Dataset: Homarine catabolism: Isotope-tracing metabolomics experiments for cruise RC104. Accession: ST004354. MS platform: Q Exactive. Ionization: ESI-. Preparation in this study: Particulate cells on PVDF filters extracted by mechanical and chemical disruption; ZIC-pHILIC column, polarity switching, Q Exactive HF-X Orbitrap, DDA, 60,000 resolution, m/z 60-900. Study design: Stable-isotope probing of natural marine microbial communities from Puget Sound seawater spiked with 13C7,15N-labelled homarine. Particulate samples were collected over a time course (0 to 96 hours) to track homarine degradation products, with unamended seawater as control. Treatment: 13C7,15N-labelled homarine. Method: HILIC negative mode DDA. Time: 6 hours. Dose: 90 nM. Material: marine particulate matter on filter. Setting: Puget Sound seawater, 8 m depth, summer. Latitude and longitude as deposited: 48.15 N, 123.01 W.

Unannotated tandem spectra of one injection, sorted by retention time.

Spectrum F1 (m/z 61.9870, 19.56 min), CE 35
{"data": {"61.9871": 100, "61.9952": 40, "60.9919": 1}}

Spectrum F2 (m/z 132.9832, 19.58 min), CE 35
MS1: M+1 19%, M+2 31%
{"data": {"132.9832": 100, "74.9926": 8, "65.0133": 4, "91.0289": 4, "106.0398": 4, "93.0001": 4, "92.0323": 2, "82.0397": 1, "92.0242": 1, "67.0289": 1, "105.0446": 1, "64.0180": 1, "68.0323": 1, "68.0242": 1}}

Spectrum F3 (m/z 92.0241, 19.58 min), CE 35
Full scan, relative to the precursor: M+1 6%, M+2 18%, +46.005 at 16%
{"data": {"65.0133": 100, "92.0241": 61, "50.0024": 7}}

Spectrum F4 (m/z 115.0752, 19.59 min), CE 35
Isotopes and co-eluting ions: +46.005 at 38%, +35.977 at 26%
{"data": {"115.0753": 100, "74.9925": 54, "73.0395": 29, "71.0490": 21, "71.0126": 9, "59.0126": 6, "89.0133": 6, "64.0181": 5, "70.0950": 4, "78.0893": 4, "61.9979": 4}}

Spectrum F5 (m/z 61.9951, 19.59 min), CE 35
{"data": {"61.9872": 100, "61.9952": 42, "60.9919": 1}}

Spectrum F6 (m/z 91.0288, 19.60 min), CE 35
{"data": {"91.0289": 100, "74.9896": 23, "50.0024": 19, "64.0180": 5, "65.0133": 3, "59.9660": 1}}

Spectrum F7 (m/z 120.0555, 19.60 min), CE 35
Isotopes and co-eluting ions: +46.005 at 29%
{"data": {"120.0556": 100, "94.9918": 20, "65.0134": 4, "79.0288": 4, "93.0082": 2, "105.0320": 2, "93.9838": 1, "65.9973": 1, "61.9871": 1}}

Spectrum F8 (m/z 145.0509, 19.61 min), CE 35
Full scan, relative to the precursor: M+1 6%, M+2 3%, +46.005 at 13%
{"data": {"118.0399": 100, "145.0510": 47, "77.0132": 8, "65.0132": 5, "104.0242": 5}}

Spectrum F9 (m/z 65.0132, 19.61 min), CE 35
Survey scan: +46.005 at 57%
{"data": {"65.0133": 100, "64.0055": 3}}

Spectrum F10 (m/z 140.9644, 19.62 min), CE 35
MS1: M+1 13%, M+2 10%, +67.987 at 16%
{"data": {"74.9926": 100}}

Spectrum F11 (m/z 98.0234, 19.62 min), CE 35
{"data": {"98.0235": 100, "66.0085": 4, "70.0285": 3, "66.9452": 2, "95.9948": 2, "72.8762": 2, "56.0240": 2, "50.0730": 1, "72.9811": 1}}

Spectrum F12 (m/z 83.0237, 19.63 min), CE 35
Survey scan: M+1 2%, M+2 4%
{"data": {"83.0238": 100, "65.0132": 2, "65.9973": 1, "68.0004": 1}}

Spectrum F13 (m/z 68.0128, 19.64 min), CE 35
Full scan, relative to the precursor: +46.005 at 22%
{"data": {"68.0130": 100, "50.0024": 36, "65.9973": 3}}

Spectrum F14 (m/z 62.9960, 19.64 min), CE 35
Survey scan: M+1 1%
{"data": {"62.9961": 100, "60.9919": 1}}

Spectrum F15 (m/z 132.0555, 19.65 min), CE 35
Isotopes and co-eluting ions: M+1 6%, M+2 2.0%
{"data": {"91.0289": 100, "132.0557": 89, "67.0289": 71, "105.0446": 31, "81.0446": 25, "65.0133": 17, "74.9926": 9, "64.0180": 8}}

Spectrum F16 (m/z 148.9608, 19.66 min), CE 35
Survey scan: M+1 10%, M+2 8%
{"data": {"148.9609": 100, "74.9926": 60, "106.0399": 7, "65.9973": 2}}

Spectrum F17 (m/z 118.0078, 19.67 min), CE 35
{"data": {"94.9918": 100, "64.0180": 37, "91.0289": 26, "65.0133": 24, "95.9509": 19, "77.0132": 18, "67.0289": 5, "118.0080": 5, "50.0025": 4}}

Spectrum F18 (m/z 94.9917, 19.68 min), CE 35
{"data": {"94.9918": 100, "76.9688": 50, "58.9707": 2}}

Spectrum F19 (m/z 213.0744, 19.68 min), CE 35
{"data": {"213.0779": 100, "64.9690": 21, "149.1155": 12, "63.9612": 10, "147.0998": 7, "142.0042": 5, "141.0005": 3, "136.0427": 3, "92.0493": 3, "93.0527": 3, "157.0151": 2, "137.0462": 2, "156.0116": 2, "148.1121": 2}}

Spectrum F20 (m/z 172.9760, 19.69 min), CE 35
{"data": {"132.9832": 100, "172.9760": 87, "154.9588": 81, "74.9926": 48, "131.0815": 47, "132.0556": 11, "146.0350": 10, "90.9701": 10, "65.0133": 7, "119.0239": 6, "146.0715": 5, "91.0289": 5, "106.0399": 4}}

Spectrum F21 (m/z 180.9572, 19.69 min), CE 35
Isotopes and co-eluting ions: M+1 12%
{"data": {"74.9926": 100, "140.9646": 42, "158.9753": 15}}

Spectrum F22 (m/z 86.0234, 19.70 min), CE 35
{"data": {"86.0235": 100, "66.9970": 4, "72.9355": 4, "72.9491": 4, "73.0407": 3}}

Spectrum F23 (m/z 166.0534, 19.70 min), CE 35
{"data": {"166.0536": 100, "79.9561": 42, "124.0507": 11, "97.0395": 7, "82.0397": 5, "81.0446": 3, "109.0396": 3, "90.0085": 3, "80.9639": 3, "67.0290": 3, "138.0662": 2, "74.9927": 2, "83.0239": 2, "139.0504": 2}}

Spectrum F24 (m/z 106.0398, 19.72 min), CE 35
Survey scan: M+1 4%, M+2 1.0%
{"data": {"106.0399": 100, "65.0133": 15, "64.0181": 10}}

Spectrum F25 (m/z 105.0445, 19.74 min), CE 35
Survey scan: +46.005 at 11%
{"data": {"105.0446": 100, "64.0180": 29, "65.0133": 5, "78.0336": 2}}

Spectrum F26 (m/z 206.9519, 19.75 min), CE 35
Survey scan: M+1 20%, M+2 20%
{"data": {"206.9518": 100, "132.9833": 6, "74.9925": 3, "188.9410": 1}}

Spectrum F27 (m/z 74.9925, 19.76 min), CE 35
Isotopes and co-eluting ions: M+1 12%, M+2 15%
{"data": {"74.9926": 100, "59.9661": 1}}

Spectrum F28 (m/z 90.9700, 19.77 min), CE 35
{"data": {"90.9701": 100, "74.9896": 16, "50.0024": 11, "64.0181": 2, "65.0133": 1, "59.9661": 1, "75.9610": 1, "76.9189": 1, "86.1098": 1, "64.0055": 1}}

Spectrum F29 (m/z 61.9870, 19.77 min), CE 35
{"data": {"61.9871": 100, "61.9952": 40, "60.9919": 1}}

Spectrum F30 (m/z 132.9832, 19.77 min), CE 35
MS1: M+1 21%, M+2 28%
{"data": {"132.9832": 100, "74.9925": 9, "91.0289": 5, "65.0133": 5, "106.0398": 5, "93.0001": 4, "92.0239": 2, "92.0322": 2, "82.0397": 1, "74.9895": 1, "105.0446": 1, "67.0289": 1, "106.0289": 1, "106.0480": 1}}

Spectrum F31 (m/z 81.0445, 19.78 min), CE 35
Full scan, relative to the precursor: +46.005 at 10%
{"data": {"81.0445": 100, "65.0133": 16, "64.0180": 5, "72.9558": 1}}

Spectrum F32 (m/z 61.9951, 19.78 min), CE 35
{"data": {"61.9872": 100, "61.9952": 42, "60.9919": 1}}

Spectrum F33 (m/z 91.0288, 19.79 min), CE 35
{"data": {"91.0289": 100, "50.0024": 22, "74.9895": 16, "64.0180": 5, "65.0133": 2, "59.9661": 2, "64.0055": 1}}

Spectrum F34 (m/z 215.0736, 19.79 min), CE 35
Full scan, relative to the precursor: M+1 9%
{"data": {"215.0737": 100, "66.9648": 20, "149.1156": 13, "148.9609": 13, "65.9570": 11, "147.0999": 8, "143.9997": 5, "142.9966": 4, "93.0527": 4, "174.9405": 4, "144.0081": 4, "92.0495": 3, "138.0387": 3, "132.9831": 2}}

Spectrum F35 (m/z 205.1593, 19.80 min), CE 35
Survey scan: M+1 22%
{"data": {"205.1592": 100, "74.9926": 2, "178.0616": 1, "136.0506": 1, "76.9901": 1, "163.0615": 1, "82.0397": 1, "164.0455": 1, "106.0399": 1, "121.0396": 1, "109.0396": 1, "162.0662": 1, "122.0346": 1}}

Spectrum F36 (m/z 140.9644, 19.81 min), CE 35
{"data": {"74.9926": 100, "63.9612": 6}}

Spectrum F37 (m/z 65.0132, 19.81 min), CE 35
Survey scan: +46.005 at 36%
{"data": {"65.0133": 100, "64.0054": 2}}

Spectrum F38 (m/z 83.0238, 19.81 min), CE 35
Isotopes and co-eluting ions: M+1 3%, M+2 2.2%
{"data": {"83.0238": 100, "65.0133": 2, "68.0004": 1, "65.9973": 1}}

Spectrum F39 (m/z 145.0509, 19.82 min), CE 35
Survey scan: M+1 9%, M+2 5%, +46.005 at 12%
{"data": {"118.0399": 100, "145.0511": 42, "77.0133": 9, "65.0134": 6, "64.0180": 5}}

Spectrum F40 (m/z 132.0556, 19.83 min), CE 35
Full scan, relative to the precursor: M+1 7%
{"data": {"91.0289": 100, "132.0557": 83, "67.0289": 68, "105.0446": 33, "81.0446": 20, "65.0133": 17, "74.9926": 8, "64.0181": 7, "50.0024": 5}}

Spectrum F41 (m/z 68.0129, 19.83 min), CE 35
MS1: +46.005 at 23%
{"data": {"68.0129": 100, "50.0024": 36, "65.9973": 3}}

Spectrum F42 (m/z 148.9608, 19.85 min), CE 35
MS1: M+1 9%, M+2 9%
{"data": {"148.9609": 100, "74.9925": 58, "106.0398": 8}}

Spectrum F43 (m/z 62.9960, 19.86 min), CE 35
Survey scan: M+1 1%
{"data": {"62.9961": 100, "60.9919": 1}}

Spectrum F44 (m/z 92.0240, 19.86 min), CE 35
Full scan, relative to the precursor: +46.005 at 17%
{"data": {"65.0133": 100, "92.0241": 61, "50.0024": 5}}

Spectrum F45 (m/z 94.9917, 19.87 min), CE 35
{"data": {"94.9918": 100, "76.9688": 50, "58.9707": 2}}

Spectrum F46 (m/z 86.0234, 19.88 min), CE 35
{"data": {"86.0235": 100, "69.9893": 5, "59.0126": 5, "79.8850": 4, "73.0149": 4}}

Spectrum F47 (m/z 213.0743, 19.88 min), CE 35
{"data": {"213.0780": 100, "64.9690": 21, "149.1155": 12, "63.9612": 10, "147.0999": 6, "142.0042": 4, "141.0006": 3, "93.0527": 3, "136.0428": 3, "92.0493": 3, "157.0152": 2, "137.0463": 2, "156.0116": 2, "65.9684": 2}}

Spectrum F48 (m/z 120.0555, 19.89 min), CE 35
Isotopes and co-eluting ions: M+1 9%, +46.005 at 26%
{"data": {"120.0556": 100, "94.9918": 20, "65.0133": 4, "79.0289": 4, "93.0082": 2, "105.0320": 2, "93.0446": 1}}

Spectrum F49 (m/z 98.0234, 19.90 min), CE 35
{"data": {"98.0236": 100, "70.0286": 4, "66.0086": 4, "80.0242": 4, "80.0130": 3, "67.0422": 2, "78.0912": 2, "50.0334": 2, "56.9928": 1, "73.0843": 1, "62.9249": 1}}

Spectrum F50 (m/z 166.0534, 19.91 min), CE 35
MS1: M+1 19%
{"data": {"166.0536": 100, "79.9561": 56, "124.0506": 14, "97.0395": 13, "82.0398": 9, "81.0446": 8, "139.0503": 6, "123.0554": 4, "67.0289": 4, "109.0396": 3, "125.0345": 3, "80.9640": 3, "65.0133": 3, "58.0286": 3}}

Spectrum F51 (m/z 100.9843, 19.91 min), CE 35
{"data": {"74.9926": 100, "58.0286": 85, "56.9946": 51, "60.9919": 31, "88.0649": 15, "58.0491": 14}}

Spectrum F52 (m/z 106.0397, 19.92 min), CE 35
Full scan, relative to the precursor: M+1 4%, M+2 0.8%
{"data": {"106.0398": 100, "65.0133": 14, "64.0180": 11, "79.0289": 1, "73.9628": 1}}

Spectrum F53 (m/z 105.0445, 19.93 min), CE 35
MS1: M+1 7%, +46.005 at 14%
{"data": {"105.0446": 100, "64.0180": 25, "65.0133": 7, "78.0336": 2}}

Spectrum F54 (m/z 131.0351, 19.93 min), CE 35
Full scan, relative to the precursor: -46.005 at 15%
{"data": {"131.0352": 100, "89.0133": 35, "65.0133": 21, "91.0290": 10, "67.0289": 6, "90.0085": 4, "105.0446": 4, "104.0242": 3, "81.0444": 2, "87.0439": 2, "66.0166": 1, "77.0133": 1}}

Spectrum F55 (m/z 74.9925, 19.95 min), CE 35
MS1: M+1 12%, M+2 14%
{"data": {"74.9926": 100, "59.9661": 1}}

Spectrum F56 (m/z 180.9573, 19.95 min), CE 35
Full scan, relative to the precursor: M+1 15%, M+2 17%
{"data": {"74.9926": 100, "140.9646": 45, "158.9754": 13}}

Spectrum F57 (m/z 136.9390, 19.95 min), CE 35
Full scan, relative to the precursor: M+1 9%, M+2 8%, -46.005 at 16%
{"data": {"136.9390": 100, "93.0333": 2, "67.0289": 2, "109.0393": 2, "110.0348": 2, "95.0239": 2, "66.0336": 1, "81.0445": 1, "78.9579": 1, "65.0133": 1, "110.0235": 1, "95.0604": 1}}

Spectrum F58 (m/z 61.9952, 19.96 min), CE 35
{"data": {"61.9871": 100, "61.9952": 41, "60.9919": 1}}

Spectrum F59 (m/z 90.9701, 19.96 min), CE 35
{"data": {"90.9701": 100, "50.0024": 22, "74.9895": 16, "64.0180": 4, "59.9660": 2, "65.0132": 2, "64.0055": 1}}

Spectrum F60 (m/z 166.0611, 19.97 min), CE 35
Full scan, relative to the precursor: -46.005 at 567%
{"data": {"79.9561": 100, "124.0505": 31, "97.0396": 23, "81.0447": 16, "82.0398": 16, "65.0133": 9, "139.0503": 9, "123.0555": 9, "80.9639": 8, "125.0348": 8, "109.0397": 7, "58.0286": 5, "65.9972": 5, "74.9926": 5}}

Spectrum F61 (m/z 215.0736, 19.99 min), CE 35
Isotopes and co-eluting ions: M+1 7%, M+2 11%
{"data": {"215.0735": 100, "66.9648": 22, "148.9609": 15, "149.1155": 14, "65.9570": 12, "147.0998": 9, "93.0527": 5, "143.9999": 5, "144.0079": 4, "142.9963": 4, "174.9404": 4, "74.9925": 3, "92.0492": 3, "159.0108": 3}}

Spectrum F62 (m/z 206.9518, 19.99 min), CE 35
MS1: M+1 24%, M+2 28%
{"data": {"206.9519": 100, "132.9833": 6, "74.9925": 2, "188.9408": 1}}

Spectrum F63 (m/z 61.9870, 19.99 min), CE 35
{"data": {"61.9872": 100, "61.9952": 39, "60.9919": 1}}

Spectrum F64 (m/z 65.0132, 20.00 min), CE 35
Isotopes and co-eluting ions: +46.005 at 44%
{"data": {"65.0133": 100, "64.0055": 2}}

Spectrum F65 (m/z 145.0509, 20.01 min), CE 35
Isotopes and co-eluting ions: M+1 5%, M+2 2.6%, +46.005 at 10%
{"data": {"118.0399": 100, "145.0511": 42, "77.0133": 12, "65.0132": 5}}

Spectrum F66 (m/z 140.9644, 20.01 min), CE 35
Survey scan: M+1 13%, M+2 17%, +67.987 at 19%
{"data": {"74.9926": 100}}

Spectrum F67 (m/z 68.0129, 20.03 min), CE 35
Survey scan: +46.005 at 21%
{"data": {"68.0129": 100, "50.0024": 36, "65.9973": 3}}

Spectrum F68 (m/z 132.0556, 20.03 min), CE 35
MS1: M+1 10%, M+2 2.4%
{"data": {"91.0289": 100, "132.0556": 88, "67.0289": 61, "105.0446": 31, "81.0446": 19, "65.0133": 16, "64.0180": 8, "74.9926": 8}}

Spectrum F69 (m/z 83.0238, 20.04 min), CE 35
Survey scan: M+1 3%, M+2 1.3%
{"data": {"83.0238": 100, "65.0133": 2, "68.0003": 1}}

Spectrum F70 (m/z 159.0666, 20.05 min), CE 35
{"data": {"106.0398": 100, "159.0667": 74, "78.9176": 73, "132.0556": 62, "65.0133": 55, "74.9925": 42, "118.0399": 27, "119.0477": 18, "91.0289": 12, "76.9901": 11, "93.0527": 9, "90.0086": 9, "89.0131": 7, "132.0192": 7}}

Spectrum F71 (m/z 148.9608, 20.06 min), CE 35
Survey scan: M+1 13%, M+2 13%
{"data": {"148.9609": 100, "74.9926": 63, "106.0398": 6, "122.0348": 3}}

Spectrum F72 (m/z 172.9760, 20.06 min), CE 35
{"data": {"132.9833": 100, "172.9761": 89, "154.9589": 87, "74.9926": 50, "132.0556": 14, "90.9702": 11, "146.0350": 11, "65.0133": 8, "131.0816": 7, "119.0239": 7, "91.0289": 6, "106.0398": 5, "146.0715": 5, "67.0289": 4}}

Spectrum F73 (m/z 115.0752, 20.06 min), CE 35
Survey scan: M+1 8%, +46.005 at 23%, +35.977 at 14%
{"data": {"115.0753": 100, "74.9926": 44, "73.0395": 29, "71.0489": 19, "89.0132": 11, "71.0126": 8, "65.0134": 5, "64.0182": 5, "67.0561": 4, "90.8660": 4, "62.0742": 3}}

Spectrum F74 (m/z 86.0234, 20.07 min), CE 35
{"data": {"86.0235": 100, "76.7425": 4, "70.3491": 3, "80.1470": 3, "59.0127": 3, "59.7121": 3, "73.4063": 3, "79.5225": 3}}

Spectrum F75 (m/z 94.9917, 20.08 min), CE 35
{"data": {"94.9918": 100, "76.9688": 49, "58.9707": 2}}

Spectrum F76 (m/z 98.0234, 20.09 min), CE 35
{"data": {"98.0235": 100, "80.0241": 3, "66.0085": 3, "70.0285": 2, "92.9551": 2, "68.0242": 2, "76.9928": 1, "63.9379": 1}}

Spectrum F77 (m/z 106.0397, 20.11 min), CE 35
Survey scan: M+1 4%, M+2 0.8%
{"data": {"106.0399": 100, "65.0133": 16, "64.0180": 11, "79.0289": 1}}

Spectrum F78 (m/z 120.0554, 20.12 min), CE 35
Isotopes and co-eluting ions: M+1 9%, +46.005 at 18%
{"data": {"120.0555": 100, "94.9918": 19, "65.0133": 5, "79.0289": 4, "105.0319": 2, "93.0082": 2, "65.9973": 2}}

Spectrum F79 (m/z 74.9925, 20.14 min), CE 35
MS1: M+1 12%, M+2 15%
{"data": {"74.9926": 100, "59.9661": 1}}

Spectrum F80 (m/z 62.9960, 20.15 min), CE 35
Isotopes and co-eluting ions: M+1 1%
{"data": {"62.9961": 100, "60.9919": 1}}

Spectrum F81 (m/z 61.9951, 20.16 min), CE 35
{"data": {"61.9872": 100, "61.9952": 42, "60.9919": 1}}

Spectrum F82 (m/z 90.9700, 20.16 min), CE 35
{"data": {"90.9701": 100, "50.0024": 16, "74.9896": 14, "64.0180": 4, "59.9661": 1, "65.0134": 1, "79.9410": 1, "88.1091": 1}}

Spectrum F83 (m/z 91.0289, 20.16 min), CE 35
{"data": {"91.0289": 100, "50.0024": 23, "74.9896": 21, "64.0181": 4, "59.9660": 2, "65.0133": 2, "64.0342": 1, "75.9610": 1}}

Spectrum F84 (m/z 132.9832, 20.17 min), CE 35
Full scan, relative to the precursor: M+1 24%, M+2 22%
{"data": {"132.9833": 100, "74.9926": 9, "91.0289": 5, "106.0398": 5, "65.0133": 4, "93.0000": 4, "82.0398": 2, "92.0322": 1, "92.0241": 1, "64.0180": 1, "105.0447": 1, "67.0289": 1, "81.0446": 1}}

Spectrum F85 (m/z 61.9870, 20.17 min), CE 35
{"data": {"61.9871": 100, "61.9952": 41, "60.9919": 1}}

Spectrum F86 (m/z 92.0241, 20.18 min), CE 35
{"data": {"65.0133": 100, "92.0241": 61, "50.0024": 7}}

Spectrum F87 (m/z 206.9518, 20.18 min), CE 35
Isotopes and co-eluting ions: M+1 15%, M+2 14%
{"data": {"206.9519": 100, "132.9833": 8, "74.9926": 2, "188.9410": 1}}

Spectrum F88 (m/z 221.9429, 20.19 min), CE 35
{"data": {"74.9926": 100, "221.9438": 53, "208.9475": 28, "195.0673": 27, "76.9901": 22, "75.9933": 20, "217.9531": 14, "94.9919": 14, "195.9570": 14, "82.0400": 13, "66.8941": 13, "90.9701": 11, "65.9063": 11, "69.8904": 11}}

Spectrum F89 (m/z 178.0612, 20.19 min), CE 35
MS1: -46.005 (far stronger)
{"data": {"178.0619": 100, "136.0506": 70, "61.9871": 59, "137.9398": 53, "65.9972": 51, "82.0398": 43, "151.0504": 42, "119.0238": 36, "65.0132": 32, "109.0394": 28, "151.0613": 26, "120.0553": 26, "81.0445": 25, "137.0347": 25}}

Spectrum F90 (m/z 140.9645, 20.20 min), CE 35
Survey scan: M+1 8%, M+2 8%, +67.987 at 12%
{"data": {"74.9926": 100, "63.9612": 6}}

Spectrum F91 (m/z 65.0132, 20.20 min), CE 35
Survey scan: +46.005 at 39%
{"data": {"65.0133": 100, "64.0055": 3}}
